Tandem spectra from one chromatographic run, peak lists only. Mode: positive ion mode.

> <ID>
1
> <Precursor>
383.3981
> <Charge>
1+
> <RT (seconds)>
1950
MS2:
    <103.073, 45>
    <104.122, 29>
    <175.034, 42>
    <189.149, 25>
    <243.198, 30>
    <247.234, 26>
    <301.322, 28>
    <323.220, 36>
    <338.290, 100>
    <365.205, 96>

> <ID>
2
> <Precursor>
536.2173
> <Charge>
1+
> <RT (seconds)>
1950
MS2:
    <149.044, 59>
    <167.055, 10>
    <221.084, 13>
    <223.063, 11>
    <281.050, 73>
    <299.061, 100>
    <341.017, 10>
    <344.975, 22>
    <359.027, 13>
    <415.035, 46>

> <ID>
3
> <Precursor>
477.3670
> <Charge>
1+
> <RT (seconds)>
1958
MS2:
    <347.230, 8>
    <370.250, 18>
    <403.338, 8>
    <417.370, 15>
    <419.343, 10>
    <432.416, 40>
    <444.221, 8>
    <459.401, 83>
    <460.198, 100>
    <477.370, 25>

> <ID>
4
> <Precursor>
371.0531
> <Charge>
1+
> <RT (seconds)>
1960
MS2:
    <129.011, 11>
    <146.994, 8>
    <194.985, 13>
    <241.116, 9>
    <259.145, 21>
    <314.177, 46>
    <315.180, 17>
    <328.976, 62>
    <352.982, 15>
    <355.077, 100>

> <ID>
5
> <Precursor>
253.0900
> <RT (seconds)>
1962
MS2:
    <169.031, 9>
    <175.041, 6>
    <192.908, 23>
    <194.968, 57>
    <197.150, 7>
    <207.254, 9>
    <210.958, 76>
    <217.190, 14>
    <225.144, 6>
    <235.152, 100>

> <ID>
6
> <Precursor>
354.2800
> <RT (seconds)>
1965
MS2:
    <103.041, 100>
    <119.054, 1>
    <175.092, 68>
    <175.820, 1>
    <267.011, 8>
    <291.217, 1>
    <309.273, 4>
    <319.319, 3>
    <336.359, 12>
    <337.251, 39>

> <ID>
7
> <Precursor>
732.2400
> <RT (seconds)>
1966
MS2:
    <184.001, 100>
    <355.027, 14>
    <357.045, 12>
    <371.062, 15>
    <373.140, 18>
    <429.088, 17>
    <431.070, 31>
    <445.198, 18>
    <447.201, 33>
    <669.214, 28>

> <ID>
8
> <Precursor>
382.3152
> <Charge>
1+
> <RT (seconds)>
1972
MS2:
    <103.069, 100>
    <175.079, 55>
    <322.290, 4>
    <323.295, 5>
    <336.083, 4>
    <337.291, 26>
    <346.378, 5>
    <347.264, 3>
    <364.241, 34>
    <365.281, 12>

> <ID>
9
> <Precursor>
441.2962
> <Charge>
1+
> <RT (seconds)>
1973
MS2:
    <269.222, 79>
    <283.267, 83>
    <315.157, 63>
    <327.274, 42>
    <329.243, 33>
    <381.264, 36>
    <385.331, 100>
    <396.323, 31>
    <423.344, 77>
    <424.381, 84>

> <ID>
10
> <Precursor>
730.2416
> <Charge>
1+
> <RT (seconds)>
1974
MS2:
    <179.141, 6>
    <184.072, 100>
    <207.002, 4>
    <299.008, 4>
    <312.009, 4>
    <325.777, 4>
    <355.069, 10>
    <357.024, 4>
    <434.837, 4>
    <589.478, 9>

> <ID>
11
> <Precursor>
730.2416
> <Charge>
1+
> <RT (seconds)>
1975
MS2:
    <222.925, 17>
    <281.048, 15>
    <297.112, 16>
    <354.998, 44>
    <371.136, 65>
    <429.058, 100>
    <445.081, 94>
    <589.574, 42>
    <667.123, 44>
    <712.485, 15>

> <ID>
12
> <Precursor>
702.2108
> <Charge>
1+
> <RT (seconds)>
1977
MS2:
    <429.176, 33>
    <445.179, 26>
    <484.262, 30>
    <503.366, 22>
    <517.412, 27>
    <604.746, 21>
    <628.434, 27>
    <683.705, 49>
    <684.620, 100>
    <685.607, 47>

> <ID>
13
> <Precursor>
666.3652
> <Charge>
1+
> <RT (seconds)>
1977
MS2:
    <184.073, 3>
    <223.051, 4>
    <271.204, 6>
    <279.113, 9>
    <335.175, 9>
    <433.153, 6>
    <453.122, 8>
    <509.182, 38>
    <565.246, 13>
    <621.308, 100>

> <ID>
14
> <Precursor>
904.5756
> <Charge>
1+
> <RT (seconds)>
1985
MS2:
    <599.601, 64>
    <645.551, 18>
    <719.490, 22>
    <816.555, 67>
    <817.487, 100>
    <818.542, 33>
    <846.550, 13>
    <868.536, 14>
    <873.672, 16>
    <886.600, 61>

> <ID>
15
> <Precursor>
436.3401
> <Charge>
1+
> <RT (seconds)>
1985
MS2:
    <94.887, 5>
    <98.984, 32>
    <100.112, 100>
    <125.134, 4>
    <131.068, 4>
    <149.023, 26>
    <210.949, 5>
    <251.042, 5>
    <279.323, 5>
    <324.230, 52>

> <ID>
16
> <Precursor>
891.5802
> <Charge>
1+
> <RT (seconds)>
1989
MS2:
    <622.330, 50>
    <646.407, 38>
    <706.651, 78>
    <803.504, 36>
    <804.578, 100>
    <828.601, 68>
    <832.622, 41>
    <833.700, 29>
    <873.395, 86>
    <874.422, 35>

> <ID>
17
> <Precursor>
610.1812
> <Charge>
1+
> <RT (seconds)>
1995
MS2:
    <149.044, 16>
    <221.083, 28>
    <239.094, 14>
    <281.050, 14>
    <285.008, 31>
    <299.061, 21>
    <355.068, 100>
    <400.983, 12>
    <415.034, 11>
    <418.993, 7>

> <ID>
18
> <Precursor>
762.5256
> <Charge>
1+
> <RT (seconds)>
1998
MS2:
    <183.996, 13>
    <185.118, 2>
    <479.446, 2>
    <577.558, 100>
    <578.403, 3>
    <621.635, 30>
    <702.625, 3>
    <706.611, 3>
    <744.573, 11>
    <745.693, 3>

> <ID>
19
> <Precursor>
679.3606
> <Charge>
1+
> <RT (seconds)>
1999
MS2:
    <183.996, 23>
    <494.432, 54>
    <505.500, 23>
    <584.527, 19>
    <619.471, 41>
    <621.579, 43>
    <634.374, 25>
    <660.799, 33>
    <661.555, 100>
    <662.543, 54>

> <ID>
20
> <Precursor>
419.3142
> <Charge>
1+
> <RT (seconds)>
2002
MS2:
    <113.154, 7>
    <127.064, 50>
    <141.078, 12>
    <148.967, 13>
    <261.078, 19>
    <275.060, 100>
    <279.129, 4>
    <289.156, 22>
    <293.111, 18>
    <401.259, 3>

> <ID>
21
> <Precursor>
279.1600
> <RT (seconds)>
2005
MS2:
    <148.981, 19>
    <161.072, 3>
    <167.067, 7>
    <179.076, 2>
    <205.018, 100>
    <219.260, 2>
    <221.270, 3>
    <223.185, 2>
    <243.196, 3>
    <261.211, 24>

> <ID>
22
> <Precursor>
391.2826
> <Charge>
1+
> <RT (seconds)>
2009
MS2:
    <113.075, 33>
    <148.929, 98>
    <166.943, 21>
    <233.098, 2>
    <260.981, 21>
    <279.091, 100>
    <279.881, 2>
    <346.272, 1>
    <373.325, 9>
    <374.151, 1>

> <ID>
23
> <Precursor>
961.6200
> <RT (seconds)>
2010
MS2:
    <775.941, 61>
    <780.588, 63>
    <799.704, 54>
    <814.726, 61>
    <841.780, 87>
    <861.039, 47>
    <876.575, 73>
    <901.779, 55>
    <903.459, 100>
    <933.635, 57>

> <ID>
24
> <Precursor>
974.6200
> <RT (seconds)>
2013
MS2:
    <812.725, 22>
    <828.661, 22>
    <857.637, 24>
    <872.350, 34>
    <889.670, 36>
    <898.506, 19>
    <914.522, 22>
    <915.610, 42>
    <916.644, 48>
    <956.750, 100>

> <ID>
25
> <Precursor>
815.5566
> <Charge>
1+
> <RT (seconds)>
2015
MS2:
    <183.989, 16>
    <433.256, 10>
    <505.292, 14>
    <599.697, 5>
    <629.683, 6>
    <630.696, 6>
    <631.645, 100>
    <675.786, 4>
    <798.596, 31>
    <799.577, 17>

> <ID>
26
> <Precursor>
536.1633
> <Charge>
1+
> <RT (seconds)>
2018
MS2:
    <149.044, 57>
    <167.055, 13>
    <221.083, 13>
    <223.063, 11>
    <281.050, 71>
    <299.061, 100>
    <341.017, 9>
    <344.975, 28>
    <359.027, 13>
    <415.035, 38>

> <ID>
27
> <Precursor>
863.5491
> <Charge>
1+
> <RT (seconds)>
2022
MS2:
    <656.758, 17>
    <678.688, 95>
    <765.751, 23>
    <776.613, 100>
    <777.892, 15>
    <803.758, 37>
    <804.729, 57>
    <805.546, 22>
    <845.653, 40>
    <846.593, 14>

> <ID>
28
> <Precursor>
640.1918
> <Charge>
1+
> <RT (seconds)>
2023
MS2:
    <281.035, 58>
    <297.047, 70>
    <371.218, 55>
    <455.379, 95>
    <576.485, 48>
    <577.509, 43>
    <583.273, 78>
    <594.990, 51>
    <622.483, 100>
    <623.558, 64>

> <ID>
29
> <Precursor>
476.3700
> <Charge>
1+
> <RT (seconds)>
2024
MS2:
    <221.111, 2>
    <369.118, 10>
    <413.245, 3>
    <416.264, 2>
    <420.247, 2>
    <431.308, 100>
    <432.252, 3>
    <443.171, 2>
    <458.385, 10>
    <459.205, 29>

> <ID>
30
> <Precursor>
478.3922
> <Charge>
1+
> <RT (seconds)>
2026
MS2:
    <97.065, 94>
    <100.111, 100>
    <153.927, 51>
    <181.081, 58>
    <232.867, 50>
    <302.951, 54>
    <349.155, 42>
    <353.752, 46>
    <410.106, 63>
    <432.308, 46>

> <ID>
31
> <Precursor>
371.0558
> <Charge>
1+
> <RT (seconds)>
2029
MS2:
    <128.959, 15>
    <146.963, 9>
    <194.954, 18>
    <241.118, 15>
    <259.114, 52>
    <294.949, 11>
    <325.272, 7>
    <328.980, 88>
    <353.071, 21>
    <355.023, 100>

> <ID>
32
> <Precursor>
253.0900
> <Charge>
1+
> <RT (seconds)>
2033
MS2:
    <165.150, 6>
    <169.107, 7>
    <177.003, 6>
    <193.144, 13>
    <195.089, 63>
    <197.215, 13>
    <207.225, 12>
    <210.978, 73>
    <217.231, 14>
    <235.216, 100>

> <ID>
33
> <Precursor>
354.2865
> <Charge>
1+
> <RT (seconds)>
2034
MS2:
    <103.050, 100>
    <175.025, 69>
    <267.053, 3>
    <294.210, 1>
    <309.235, 5>
    <319.365, 1>
    <336.250, 10>
    <337.227, 37>

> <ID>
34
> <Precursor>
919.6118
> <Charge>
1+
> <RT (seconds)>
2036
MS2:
    <461.943, 30>
    <704.259, 38>
    <789.615, 52>
    <832.603, 32>
    <845.575, 28>
    <857.291, 39>
    <882.915, 36>
    <883.916, 39>
    <901.658, 100>
    <919.604, 88>

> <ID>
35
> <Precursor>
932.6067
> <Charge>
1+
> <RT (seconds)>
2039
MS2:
    <300.185, 31>
    <450.044, 35>
    <627.811, 76>
    <715.465, 24>
    <747.566, 57>
    <845.684, 98>
    <847.513, 46>
    <873.645, 50>
    <874.602, 46>
    <914.889, 100>

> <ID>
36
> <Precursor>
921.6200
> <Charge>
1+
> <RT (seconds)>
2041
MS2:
    <713.351, 25>
    <815.718, 17>
    <834.455, 24>
    <839.682, 20>
    <858.645, 17>
    <860.755, 45>
    <863.365, 26>
    <866.812, 20>
    <885.524, 35>
    <903.639, 100>

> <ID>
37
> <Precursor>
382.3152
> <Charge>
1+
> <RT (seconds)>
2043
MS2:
    <103.044, 100>
    <175.156, 57>
    <294.223, 6>
    <322.318, 5>
    <337.248, 20>
    <340.328, 4>
    <346.313, 7>
    <347.264, 6>
    <364.415, 38>
    <365.325, 15>

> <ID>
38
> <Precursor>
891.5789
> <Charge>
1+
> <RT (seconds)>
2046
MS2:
    <646.039, 6>
    <647.517, 100>
    <706.725, 19>
    <804.670, 8>
    <805.786, 7>
    <806.647, 8>
    <831.502, 10>
    <832.685, 10>
    <855.481, 8>
    <873.521, 25>

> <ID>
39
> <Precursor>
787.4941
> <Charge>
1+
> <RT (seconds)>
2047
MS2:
    <184.020, 67>
    <468.350, 33>
    <524.348, 56>
    <568.530, 16>
    <569.426, 19>
    <602.539, 93>
    <689.045, 16>
    <689.791, 18>
    <713.540, 21>
    <769.598, 100>

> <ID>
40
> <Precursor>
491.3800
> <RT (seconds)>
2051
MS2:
    <403.181, 18>
    <428.298, 10>
    <431.354, 36>
    <432.334, 10>
    <433.286, 29>
    <435.301, 9>
    <445.451, 13>
    <446.419, 37>
    <473.433, 100>
    <474.474, 21>

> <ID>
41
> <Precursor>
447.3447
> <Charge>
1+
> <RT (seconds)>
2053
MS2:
    <99.133, 12>
    <141.009, 70>
    <148.971, 6>
    <166.982, 3>
    <289.085, 100>
    <307.109, 41>
    <343.002, 5>
    <402.309, 3>
    <429.419, 16>
    <430.989, 64>

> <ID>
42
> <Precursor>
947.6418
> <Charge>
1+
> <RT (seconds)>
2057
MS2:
    <741.297, 24>
    <757.689, 24>
    <772.543, 30>
    <826.616, 26>
    <860.461, 28>
    <862.385, 44>
    <884.720, 31>
    <887.516, 54>
    <889.548, 40>
    <929.658, 100>

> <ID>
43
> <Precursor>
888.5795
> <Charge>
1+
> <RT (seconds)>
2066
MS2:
    <456.387, 20>
    <703.748, 100>
    <800.562, 67>
    <801.643, 68>
    <803.586, 15>
    <814.554, 12>
    <828.627, 21>
    <856.277, 11>
    <857.555, 37>
    <870.681, 48>

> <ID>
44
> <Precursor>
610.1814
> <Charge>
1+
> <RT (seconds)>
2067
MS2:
    <149.044, 16>
    <221.083, 26>
    <239.094, 13>
    <281.050, 15>
    <285.008, 30>
    <299.060, 17>
    <355.068, 100>
    <400.983, 10>
    <415.034, 9>
    <418.993, 5>

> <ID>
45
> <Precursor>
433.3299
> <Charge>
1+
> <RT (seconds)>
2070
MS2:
    <85.109, 52>
    <127.033, 80>
    <141.042, 86>
    <149.018, 11>
    <275.034, 100>
    <289.042, 78>
    <293.089, 100>
    <307.135, 54>
    <320.866, 16>
    <322.886, 8>

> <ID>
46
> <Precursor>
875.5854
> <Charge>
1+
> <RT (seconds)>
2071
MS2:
    <690.691, 100>
    <770.669, 41>
    <787.596, 31>
    <788.562, 23>
    <789.531, 23>
    <790.545, 20>
    <815.458, 17>
    <817.566, 20>
    <830.655, 57>
    <857.584, 41>

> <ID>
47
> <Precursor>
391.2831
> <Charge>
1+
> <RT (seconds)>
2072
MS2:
    <113.105, 32>
    <148.994, 100>
    <166.997, 21>
    <232.998, 2>
    <261.139, 16>
    <279.128, 94>
    <279.830, 2>
    <289.084, 1>
    <346.340, 2>
    <373.444, 7>

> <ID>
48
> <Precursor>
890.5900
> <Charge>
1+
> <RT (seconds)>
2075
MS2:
    <651.592, 25>
    <705.593, 100>
    <785.624, 30>
    <801.647, 25>
    <802.536, 49>
    <803.684, 53>
    <832.683, 21>
    <854.676, 21>
    <858.643, 26>
    <872.826, 19>

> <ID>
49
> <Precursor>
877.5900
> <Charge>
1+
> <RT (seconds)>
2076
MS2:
    <286.919, 26>
    <604.560, 12>
    <606.337, 14>
    <692.698, 32>
    <790.516, 36>
    <791.609, 100>
    <792.556, 44>
    <817.007, 18>
    <832.601, 16>
    <859.813, 31>

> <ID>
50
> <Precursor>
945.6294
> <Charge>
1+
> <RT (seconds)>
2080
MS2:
    <219.134, 28>
    <552.377, 61>
    <592.120, 63>
    <647.548, 23>
    <658.452, 34>
    <714.520, 21>
    <770.577, 100>
    <885.718, 21>
    <887.490, 24>
    <900.682, 79>

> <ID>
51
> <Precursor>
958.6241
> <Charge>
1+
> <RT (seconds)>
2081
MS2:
    <605.603, 41>
    <800.618, 66>
    <812.633, 45>
    <813.594, 84>
    <871.550, 53>
    <882.614, 66>
    <896.450, 46>
    <898.669, 67>
    <900.514, 65>
    <940.596, 100>

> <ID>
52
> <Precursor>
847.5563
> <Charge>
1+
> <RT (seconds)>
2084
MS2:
    <552.441, 25>
    <564.406, 30>
    <565.433, 41>
    <566.422, 40>
    <634.435, 27>
    <662.679, 100>
    <770.566, 23>
    <787.620, 27>
    <788.610, 29>
    <829.590, 69>

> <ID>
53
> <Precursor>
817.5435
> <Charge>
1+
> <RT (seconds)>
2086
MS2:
    <184.073, 100>
    <185.077, 12>
    <195.002, 27>
    <219.174, 24>
    <313.272, 20>
    <415.220, 11>
    <433.231, 40>
    <487.220, 20>
    <505.231, 44>
    <573.485, 28>

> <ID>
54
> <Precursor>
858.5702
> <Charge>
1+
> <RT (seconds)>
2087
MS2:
    <120.966, 13>
    <184.073, 35>
    <207.997, 100>
    <297.885, 4>
    <301.689, 4>
    <487.218, 7>
    <651.534, 18>
    <673.514, 38>
    <679.547, 4>
    <771.484, 68>

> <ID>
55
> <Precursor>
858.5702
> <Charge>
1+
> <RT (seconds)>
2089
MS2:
    <208.018, 5>
    <672.883, 7>
    <673.606, 100>
    <674.486, 4>
    <760.623, 5>
    <771.537, 68>
    <772.374, 7>
    <800.716, 4>
    <822.710, 5>
    <840.659, 13>

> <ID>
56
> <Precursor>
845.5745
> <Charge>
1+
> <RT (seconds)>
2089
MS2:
    <163.110, 6>
    <184.072, 29>
    <217.159, 13>
    <219.173, 100>
    <222.013, 8>
    <260.163, 10>
    <346.177, 6>
    <506.237, 10>
    <507.236, 9>
    <662.479, 5>

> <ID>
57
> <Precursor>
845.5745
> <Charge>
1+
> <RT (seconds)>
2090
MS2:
    <217.060, 12>
    <219.122, 43>
    <346.226, 20>
    <564.370, 100>
    <576.393, 11>
    <632.359, 55>
    <660.717, 18>
    <688.328, 18>
    <782.525, 6>
    <827.616, 12>

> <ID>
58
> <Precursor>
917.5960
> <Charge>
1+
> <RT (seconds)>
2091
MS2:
    <219.185, 24>
    <552.419, 52>
    <592.342, 47>
    <612.595, 37>
    <732.618, 53>
    <770.630, 100>
    <830.675, 42>
    <857.749, 31>
    <881.890, 25>
    <899.810, 51>

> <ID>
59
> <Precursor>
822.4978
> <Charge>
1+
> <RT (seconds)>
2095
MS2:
    <164.006, 9>
    <184.073, 19>
    <219.174, 17>
    <325.151, 8>
    <368.157, 31>
    <386.168, 18>
    <586.323, 39>
    <604.333, 15>
    <766.437, 7>
    <822.501, 100>

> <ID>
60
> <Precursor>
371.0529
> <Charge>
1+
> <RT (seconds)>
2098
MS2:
    <128.970, 8>
    <146.966, 8>
    <194.999, 20>
    <241.046, 9>
    <259.149, 33>
    <294.984, 12>
    <311.038, 9>
    <328.975, 96>
    <353.132, 21>
    <355.050, 100>

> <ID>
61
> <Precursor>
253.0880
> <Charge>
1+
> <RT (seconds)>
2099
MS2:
    <121.100, 5>
    <147.113, 4>
    <151.171, 8>
    <193.049, 18>
    <195.039, 78>
    <197.130, 10>
    <207.215, 11>
    <211.027, 69>
    <217.204, 21>
    <235.218, 100>

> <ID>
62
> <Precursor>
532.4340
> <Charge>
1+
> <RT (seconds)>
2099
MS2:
    <100.112, 100>
    <244.188, 3>
    <260.856, 4>
    <319.109, 7>
    <375.171, 57>
    <431.234, 10>
    <439.803, 3>
    <464.720, 3>
    <488.896, 3>
    <490.903, 4>

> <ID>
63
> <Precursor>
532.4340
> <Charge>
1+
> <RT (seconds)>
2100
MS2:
    <431.304, 16>
    <433.310, 91>
    <444.495, 5>
    <469.315, 14>
    <472.407, 6>
    <487.359, 100>
    <488.287, 6>
    <497.335, 5>
    <514.318, 24>
    <515.440, 50>

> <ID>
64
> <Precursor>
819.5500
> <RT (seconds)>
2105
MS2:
    <337.330, 18>
    <338.223, 14>
    <339.339, 22>
    <340.256, 19>
    <433.301, 17>
    <459.332, 15>
    <481.223, 77>
    <634.631, 100>
    <761.558, 20>
    <801.549, 33>

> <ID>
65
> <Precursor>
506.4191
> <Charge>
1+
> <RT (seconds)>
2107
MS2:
    <123.112, 5>
    <155.093, 15>
    <289.209, 5>
    <303.021, 7>
    <425.174, 8>
    <443.161, 8>
    <446.177, 8>
    <461.301, 100>
    <488.406, 22>
    <489.445, 13>

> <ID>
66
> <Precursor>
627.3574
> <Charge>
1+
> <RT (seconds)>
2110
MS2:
    <194.950, 30>
    <339.194, 5>
    <341.317, 100>
    <546.503, 7>
    <564.492, 8>
    <571.355, 5>
    <582.504, 7>
    <591.256, 8>
    <609.472, 21>
    <610.372, 12>

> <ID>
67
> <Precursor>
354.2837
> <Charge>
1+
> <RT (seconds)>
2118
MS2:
    <103.025, 100>
    <175.028, 73>
    <192.160, 1>
    <267.068, 3>
    <294.238, 1>
    <309.184, 4>
    <319.309, 1>
    <336.362, 11>
    <337.200, 37>

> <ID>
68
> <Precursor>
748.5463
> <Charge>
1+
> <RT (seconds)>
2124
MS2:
    <183.977, 100>
    <359.282, 3>
    <364.294, 9>
    <385.262, 6>
    <390.264, 7>
    <563.586, 3>
    <605.584, 4>
    <607.629, 5>
    <689.527, 3>
    <730.558, 43>

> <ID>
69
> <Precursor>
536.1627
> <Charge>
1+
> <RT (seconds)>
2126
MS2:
    <149.044, 59>
    <167.055, 12>
    <221.084, 12>
    <223.063, 10>
    <281.050, 77>
    <299.061, 100>
    <341.017, 8>
    <344.975, 27>
    <359.027, 14>
    <415.035, 42>

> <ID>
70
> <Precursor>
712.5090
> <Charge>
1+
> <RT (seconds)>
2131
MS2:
    <361.281, 36>
    <571.516, 31>
    <576.656, 37>
    <588.331, 24>
    <614.606, 80>
    <631.524, 34>
    <649.546, 33>
    <654.475, 41>
    <667.557, 39>
    <694.462, 100>

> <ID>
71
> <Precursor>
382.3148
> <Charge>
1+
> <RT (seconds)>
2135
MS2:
    <103.060, 100>
    <175.074, 45>
    <322.157, 4>
    <323.365, 3>
    <336.259, 4>
    <337.203, 30>
    <346.247, 4>
    <347.331, 3>
    <364.254, 34>
    <365.248, 15>

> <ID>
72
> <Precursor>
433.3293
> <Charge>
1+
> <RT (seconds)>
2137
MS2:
    <85.098, 35>
    <99.078, 12>
    <127.041, 61>
    <141.029, 64>
    <148.944, 8>
    <275.032, 86>
    <275.913, 2>
    <289.065, 100>
    <293.128, 19>
    <307.105, 23>

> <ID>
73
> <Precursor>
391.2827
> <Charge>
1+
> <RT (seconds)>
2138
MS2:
    <113.093, 34>
    <148.996, 100>
    <167.026, 26>
    <247.197, 1>
    <261.021, 18>
    <279.136, 97>
    <279.996, 2>
    <289.118, 2>
    <373.309, 5>
    <374.213, 2>

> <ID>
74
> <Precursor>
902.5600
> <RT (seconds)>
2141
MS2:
    <469.388, 23>
    <603.585, 18>
    <717.654, 37>
    <740.590, 29>
    <815.554, 100>
    <816.632, 14>
    <817.582, 32>
    <842.710, 19>
    <844.634, 17>
    <884.617, 53>

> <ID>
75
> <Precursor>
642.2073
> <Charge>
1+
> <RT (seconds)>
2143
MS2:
    <149.045, 6>
    <223.062, 17>
    <237.079, 39>
    <281.049, 17>
    <285.009, 31>
    <299.060, 23>
    <341.018, 13>
    <355.069, 100>
    <359.025, 12>
    <371.098, 4>

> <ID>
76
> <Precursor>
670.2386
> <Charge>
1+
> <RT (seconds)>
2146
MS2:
    <223.002, 15>
    <355.061, 100>
    <371.060, 91>
    <407.097, 10>
    <429.147, 10>
    <445.131, 44>
    <463.184, 18>
    <577.103, 11>
    <593.101, 98>
    <607.144, 23>

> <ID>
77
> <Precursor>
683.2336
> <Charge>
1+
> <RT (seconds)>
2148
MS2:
    <498.456, 34>
    <585.589, 50>
    <619.584, 34>
    <623.653, 26>
    <624.513, 66>
    <625.619, 36>
    <637.464, 44>
    <638.341, 100>
    <664.720, 42>
    <665.555, 98>

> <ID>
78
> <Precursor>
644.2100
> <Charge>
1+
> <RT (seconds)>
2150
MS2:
    <223.026, 8>
    <355.047, 14>
    <356.087, 11>
    <357.073, 25>
    <371.097, 17>
    <372.099, 13>
    <373.086, 30>
    <447.114, 22>
    <595.104, 100>
    <609.169, 17>

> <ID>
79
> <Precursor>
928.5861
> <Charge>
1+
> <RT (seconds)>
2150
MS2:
    <268.978, 2>
    <286.989, 100>
    <287.993, 14>
    <305.001, 5>
    <509.192, 2>
    <510.204, 1>
    <600.252, 1>
    <650.276, 1>
    <672.255, 2>
    <766.440, 1>

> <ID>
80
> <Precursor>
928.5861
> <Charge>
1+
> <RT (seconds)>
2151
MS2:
    <286.902, 53>
    <287.982, 9>
    <373.194, 2>
    <623.501, 100>
    <624.222, 2>
    <664.603, 4>
    <668.550, 2>
    <672.379, 4>
    <883.670, 3>
    <910.610, 3>

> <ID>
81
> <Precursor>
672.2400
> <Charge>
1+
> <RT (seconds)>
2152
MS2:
    <355.103, 40>
    <356.100, 29>
    <357.097, 66>
    <371.073, 31>
    <372.111, 25>
    <373.076, 49>
    <447.082, 32>
    <594.373, 16>
    <595.173, 100>
    <609.205, 21>

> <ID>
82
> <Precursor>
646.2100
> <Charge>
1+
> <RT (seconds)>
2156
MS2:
    <357.020, 19>
    <358.028, 11>
    <359.118, 13>
    <373.042, 27>
    <374.064, 15>
    <375.029, 18>
    <449.183, 16>
    <596.268, 14>
    <597.114, 100>
    <611.148, 22>

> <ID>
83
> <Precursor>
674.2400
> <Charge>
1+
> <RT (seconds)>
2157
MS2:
    <356.065, 20>
    <357.055, 44>
    <358.038, 25>
    <359.077, 35>
    <373.111, 39>
    <374.101, 22>
    <375.140, 21>
    <596.515, 20>
    <597.183, 100>
    <611.169, 33>

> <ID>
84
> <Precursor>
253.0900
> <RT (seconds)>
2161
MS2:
    <59.080, 35>
    <175.095, 8>
    <179.067, 6>
    <193.007, 19>
    <194.979, 54>
    <207.195, 10>
    <210.995, 89>
    <217.170, 30>
    <225.120, 5>
    <235.121, 100>

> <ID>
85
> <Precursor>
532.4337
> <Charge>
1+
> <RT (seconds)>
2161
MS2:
    <92.949, 4>
    <100.112, 100>
    <125.121, 4>
    <187.867, 4>
    <241.932, 4>
    <277.855, 4>
    <375.170, 44>
    <431.233, 32>
    <436.268, 4>
    <487.297, 12>

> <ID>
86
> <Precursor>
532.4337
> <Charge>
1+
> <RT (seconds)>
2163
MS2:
    <346.342, 8>
    <431.284, 30>
    <432.360, 12>
    <433.332, 77>
    <469.317, 20>
    <472.426, 13>
    <474.243, 8>
    <487.282, 100>
    <514.349, 26>
    <515.347, 46>

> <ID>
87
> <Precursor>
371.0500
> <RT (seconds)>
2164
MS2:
    <129.050, 3>
    <147.022, 4>
    <194.955, 6>
    <241.222, 4>
    <259.133, 13>
    <294.942, 3>
    <310.999, 3>
    <328.969, 36>
    <353.069, 9>
    <355.052, 100>

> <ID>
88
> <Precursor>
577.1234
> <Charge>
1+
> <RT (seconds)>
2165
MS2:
    <221.102, 43>
    <265.164, 24>
    <281.033, 32>
    <355.038, 50>
    <415.092, 20>
    <488.894, 21>
    <517.301, 24>
    <558.557, 43>
    <559.585, 100>
    <560.480, 32>

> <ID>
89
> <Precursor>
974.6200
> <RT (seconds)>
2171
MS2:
    <789.417, 38>
    <846.344, 42>
    <854.547, 26>
    <859.059, 30>
    <882.620, 26>
    <887.495, 29>
    <914.577, 44>
    <929.935, 47>
    <930.894, 27>
    <956.587, 100>

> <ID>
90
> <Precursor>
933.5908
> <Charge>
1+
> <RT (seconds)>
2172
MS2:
    <501.335, 26>
    <673.040, 48>
    <673.694, 46>
    <687.478, 26>
    <846.417, 34>
    <847.817, 29>
    <873.283, 33>
    <875.342, 34>
    <876.417, 34>
    <915.595, 100>

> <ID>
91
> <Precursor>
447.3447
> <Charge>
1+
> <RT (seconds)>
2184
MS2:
    <85.119, 24>
    <99.107, 17>
    <141.044, 91>
    <148.993, 10>
    <166.978, 8>
    <287.940, 6>
    <289.119, 100>
    <307.196, 96>
    <429.309, 8>
    <431.144, 40>

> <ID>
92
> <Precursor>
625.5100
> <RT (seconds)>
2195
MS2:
    <145.161, 26>
    <221.131, 33>
    <313.259, 89>
    <314.305, 100>
    <315.234, 35>
    <339.312, 51>
    <369.292, 38>
    <440.383, 28>
    <607.491, 45>
    <608.335, 29>

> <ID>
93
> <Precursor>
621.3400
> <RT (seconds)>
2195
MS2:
    <161.096, 4>
    <173.035, 3>
    <225.067, 20>
    <229.098, 15>
    <239.082, 19>
    <281.129, 4>
    <337.192, 10>
    <415.178, 35>
    <433.152, 3>
    <621.346, 100>

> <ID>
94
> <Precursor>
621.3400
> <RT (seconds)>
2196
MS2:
    <161.038, 4>
    <224.995, 17>
    <229.032, 10>
    <239.045, 17>
    <281.136, 5>
    <337.195, 16>
    <415.177, 100>
    <416.105, 10>
    <509.204, 9>
    <565.252, 36>

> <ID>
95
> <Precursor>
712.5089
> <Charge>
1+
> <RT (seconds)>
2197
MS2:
    <302.264, 20>
    <361.316, 100>
    <449.302, 23>
    <527.538, 21>
    <571.495, 30>
    <576.618, 87>
    <631.536, 20>
    <649.578, 24>
    <694.523, 65>
    <695.448, 22>

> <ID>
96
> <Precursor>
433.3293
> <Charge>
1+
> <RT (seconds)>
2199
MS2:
    <99.119, 12>
    <127.099, 46>
    <141.094, 57>
    <148.974, 16>
    <275.103, 100>
    <287.973, 4>
    <289.113, 88>
    <293.187, 16>
    <307.180, 14>
    <322.928, 4>

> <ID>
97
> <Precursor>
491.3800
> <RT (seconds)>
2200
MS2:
    <289.287, 2>
    <403.185, 2>
    <431.285, 3>
    <433.442, 2>
    <435.187, 1>
    <445.448, 15>
    <446.379, 100>
    <447.188, 2>
    <473.449, 11>
    <483.180, 2>

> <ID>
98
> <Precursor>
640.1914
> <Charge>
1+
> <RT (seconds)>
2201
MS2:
    <281.003, 91>
    <297.006, 100>
    <299.040, 26>
    <355.108, 42>
    <455.442, 22>
    <583.301, 53>
    <594.735, 33>
    <595.360, 68>
    <621.564, 19>
    <622.550, 28>

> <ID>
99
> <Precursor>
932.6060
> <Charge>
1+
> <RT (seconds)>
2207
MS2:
    <627.569, 15>
    <671.829, 18>
    <672.638, 100>
    <747.335, 8>
    <770.620, 11>
    <833.872, 9>
    <845.774, 10>
    <872.416, 18>
    <896.616, 18>
    <914.565, 25>

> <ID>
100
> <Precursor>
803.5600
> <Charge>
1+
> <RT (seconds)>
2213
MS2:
    <203.053, 7>
    <204.062, 5>
    <219.098, 100>
    <220.083, 81>
    <221.085, 20>
    <618.450, 5>
    <730.520, 14>
    <784.877, 8>
    <785.876, 22>
    <786.550, 54>

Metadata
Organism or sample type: Mus musculus
MS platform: LTQ Orbitrap Velos
Sample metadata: material: lung; method: lipidomics LC-MS/MS positive mode, LTQ Orbitrap Velos; time: 1 days
Project: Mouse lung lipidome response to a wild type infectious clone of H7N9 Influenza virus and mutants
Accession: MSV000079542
